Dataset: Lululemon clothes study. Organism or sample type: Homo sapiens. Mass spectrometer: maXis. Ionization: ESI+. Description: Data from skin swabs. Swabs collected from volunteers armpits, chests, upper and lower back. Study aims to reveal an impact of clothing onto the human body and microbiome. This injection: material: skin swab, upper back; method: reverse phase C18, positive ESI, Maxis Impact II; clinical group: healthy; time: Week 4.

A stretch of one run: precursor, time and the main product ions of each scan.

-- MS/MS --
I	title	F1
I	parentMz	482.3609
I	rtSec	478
mass/charge & rel_int \\
99.0813 & 24 \\
115.1094 & 43 \\
117.0912 & 100 \\
173.1542 & 90 \\
175.1346 & 30 \\
185.1310 & 23 \\
189.0014 & 22 \\
231.1935 & 43 \\
233.1788 & 41 \\
234.1811 & 39 \\

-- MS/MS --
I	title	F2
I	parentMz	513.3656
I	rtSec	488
mass/charge & rel_int \\
81.0310 & 44 \\
101.0965 & 41 \\
115.0729 & 26 \\
115.1119 & 68 \\
117.0910 & 100 \\
173.1265 & 41 \\
173.1555 & 79 \\
175.1326 & 56 \\
231.1953 & 33 \\
349.2591 & 29 \\

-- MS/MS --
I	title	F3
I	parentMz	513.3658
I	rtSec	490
mass/charge & rel_int \\
81.0305 & 29 \\
115.1106 & 46 \\
117.0900 & 98 \\
173.1536 & 100 \\
175.1318 & 50 \\
185.1355 & 29 \\
291.2223 & 24 \\
371.2360 & 23 \\
429.2760 & 29 \\
445.3076 & 29 \\

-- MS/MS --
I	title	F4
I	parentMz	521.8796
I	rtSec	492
mass/charge & rel_int \\
115.1109 & 52 \\
118.0926 & 50 \\
173.1306 & 41 \\
173.1535 & 100 \\
185.1315 & 41 \\
249.1140 & 41 \\
270.3123 & 41 \\
298.3481 & 55 \\
365.1340 & 46 \\
505.3331 & 44 \\

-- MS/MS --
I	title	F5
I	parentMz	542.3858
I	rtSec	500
mass/charge & rel_int \\
81.0315 & 20 \\
115.1120 & 82 \\
117.0896 & 73 \\
173.1546 & 100 \\
175.1323 & 54 \\
185.1356 & 21 \\
233.1752 & 59 \\
311.2141 & 25 \\
369.2624 & 28 \\
503.3588 & 19 \\

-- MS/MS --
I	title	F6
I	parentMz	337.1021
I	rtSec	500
mass/charge & rel_int \\
153.0936 & 12 \\
184.8905 & 22 \\
258.8578 & 13 \\
268.1320 & 20 \\
275.0633 & 21 \\
294.8679 & 23 \\
335.2136 & 8 \\
337.1056 & 100 \\

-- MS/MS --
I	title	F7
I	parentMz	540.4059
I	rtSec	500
mass/charge & rel_int \\
115.1119 & 97 \\
117.0912 & 71 \\
173.1526 & 100 \\
175.1323 & 43 \\
214.1575 & 26 \\
231.1943 & 39 \\
233.1739 & 25 \\
291.2177 & 23 \\
369.2606 & 23 \\
429.2777 & 25 \\

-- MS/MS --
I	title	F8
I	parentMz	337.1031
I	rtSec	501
mass/charge & rel_int \\
293.2797 & 22 \\
317.1668 & 12 \\
335.1724 & 19 \\
337.1075 & 100 \\

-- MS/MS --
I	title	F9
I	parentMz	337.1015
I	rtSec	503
mass/charge & rel_int \\
125.0952 & 23 \\
191.9567 & 5 \\
206.1460 & 18 \\
321.3266 & 15 \\
335.2246 & 21 \\
335.2939 & 23 \\
337.1021 & 100 \\

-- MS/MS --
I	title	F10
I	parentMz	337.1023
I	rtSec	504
mass/charge & rel_int \\
111.1221 & 12 \\
115.9579 & 15 \\
121.0982 & 14 \\
180.9204 & 15 \\
247.2321 & 15 \\
253.1952 & 15 \\
278.1465 & 14 \\
303.3017 & 13 \\
335.2168 & 15 \\
337.1042 & 100 \\

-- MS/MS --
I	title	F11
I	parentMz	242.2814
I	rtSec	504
mass/charge & rel_int \\
241.1033 & 26 \\
241.1452 & 20 \\
241.2164 & 21 \\
242.1173 & 31 \\
242.2853 & 100 \\

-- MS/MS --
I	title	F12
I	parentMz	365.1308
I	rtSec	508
mass/charge & rel_int \\
140.0268 & 35 \\
175.1488 & 100 \\
261.0853 & 19 \\
300.1290 & 84 \\
349.3262 & 68 \\
363.2109 & 68 \\

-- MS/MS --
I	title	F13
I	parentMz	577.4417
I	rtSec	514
mass/charge & rel_int \\
102.1033 & 20 \\
115.1143 & 58 \\
117.0921 & 20 \\
159.1393 & 31 \\
173.1528 & 100 \\
231.1942 & 48 \\
233.1771 & 33 \\
255.1474 & 20 \\
289.2346 & 22 \\
371.2328 & 32 \\

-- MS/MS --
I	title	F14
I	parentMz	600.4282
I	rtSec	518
mass/charge & rel_int \\
81.0314 & 36 \\
115.1103 & 84 \\
117.0904 & 60 \\
173.1139 & 33 \\
173.1532 & 100 \\
175.1319 & 59 \\
214.1517 & 35 \\
231.1879 & 26 \\
233.1759 & 42 \\
524.8345 & 24 \\

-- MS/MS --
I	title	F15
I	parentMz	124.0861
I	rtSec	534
mass/charge & rel_int \\
84.0786 & 13 \\
124.0875 & 100 \\

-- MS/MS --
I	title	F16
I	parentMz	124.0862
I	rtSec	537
mass/charge & rel_int \\
123.0904 & 12 \\
123.9592 & 7 \\
124.0867 & 100 \\

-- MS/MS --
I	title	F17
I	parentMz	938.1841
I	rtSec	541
mass/charge & rel_int \\
115.1114 & 100 \\
117.0910 & 66 \\
173.1547 & 81 \\
175.1313 & 80 \\
176.1361 & 40 \\
231.1944 & 31 \\
233.1741 & 33 \\
291.2139 & 35 \\
581.4227 & 27 \\
669.4666 & 37 \\

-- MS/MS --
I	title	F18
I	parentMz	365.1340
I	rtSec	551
mass/charge & rel_int \\
149.0206 & 25 \\
164.0786 & 22 \\
249.1553 & 16 \\
265.1366 & 23 \\
276.8129 & 23 \\
350.2059 & 20 \\
363.1471 & 22 \\
363.1812 & 14 \\
363.3141 & 12 \\
365.1380 & 100 \\

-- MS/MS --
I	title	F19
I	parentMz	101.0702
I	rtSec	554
mass/charge & rel_int \\
101.0715 & 100 \\

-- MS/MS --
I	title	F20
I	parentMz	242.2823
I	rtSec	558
mass/charge & rel_int \\
119.0883 & 26 \\
223.1673 & 23 \\
242.2802 & 100 \\

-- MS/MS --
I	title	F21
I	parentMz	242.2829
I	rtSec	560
mass/charge & rel_int \\
147.1116 & 21 \\
242.2860 & 100 \\

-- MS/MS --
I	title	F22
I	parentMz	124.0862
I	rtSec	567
mass/charge & rel_int \\
107.0868 & 6 \\
124.0872 & 100 \\

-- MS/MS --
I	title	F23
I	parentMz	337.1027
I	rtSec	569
mass/charge & rel_int \\
151.1087 & 9 \\
208.9168 & 8 \\
218.1264 & 9 \\
302.8160 & 11 \\
319.1945 & 7 \\
321.3114 & 8 \\
334.0652 & 8 \\
335.1797 & 11 \\
335.2202 & 10 \\
337.1048 & 100 \\

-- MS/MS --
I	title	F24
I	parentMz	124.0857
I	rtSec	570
mass/charge & rel_int \\
123.0673 & 14 \\
123.0894 & 23 \\
123.9615 & 13 \\
124.0871 & 100 \\

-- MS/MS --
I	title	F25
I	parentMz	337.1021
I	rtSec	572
mass/charge & rel_int \\
82.9610 & 6 \\
179.0900 & 5 \\
211.1651 & 4 \\
221.9222 & 4 \\
320.2949 & 4 \\
322.1937 & 5 \\
335.1872 & 5 \\
337.1039 & 100 \\

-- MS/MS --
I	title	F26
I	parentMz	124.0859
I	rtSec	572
mass/charge & rel_int \\
112.2501 & 16 \\
124.0864 & 100 \\

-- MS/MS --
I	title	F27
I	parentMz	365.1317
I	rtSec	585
mass/charge & rel_int \\
123.0456 & 81 \\
251.1306 & 62 \\
268.0081 & 81 \\
328.2353 & 100 \\
347.1795 & 62 \\
363.1781 & 69 \\

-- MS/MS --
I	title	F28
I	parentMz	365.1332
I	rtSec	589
mass/charge & rel_int \\
139.0724 & 18 \\
198.8606 & 27 \\
244.0897 & 16 \\
294.9949 & 14 \\
307.2029 & 25 \\
311.2617 & 15 \\
318.8401 & 14 \\
319.1247 & 18 \\
320.8524 & 20 \\
365.1383 & 100 \\

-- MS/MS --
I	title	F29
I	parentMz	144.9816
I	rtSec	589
mass/charge & rel_int \\
121.9653 & 100 \\
122.9663 & 16 \\
131.9491 & 14 \\
133.9606 & 16 \\
144.9841 & 51 \\

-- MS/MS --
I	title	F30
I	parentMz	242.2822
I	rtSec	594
mass/charge & rel_int \\
107.9666 & 14 \\
242.2813 & 100 \\
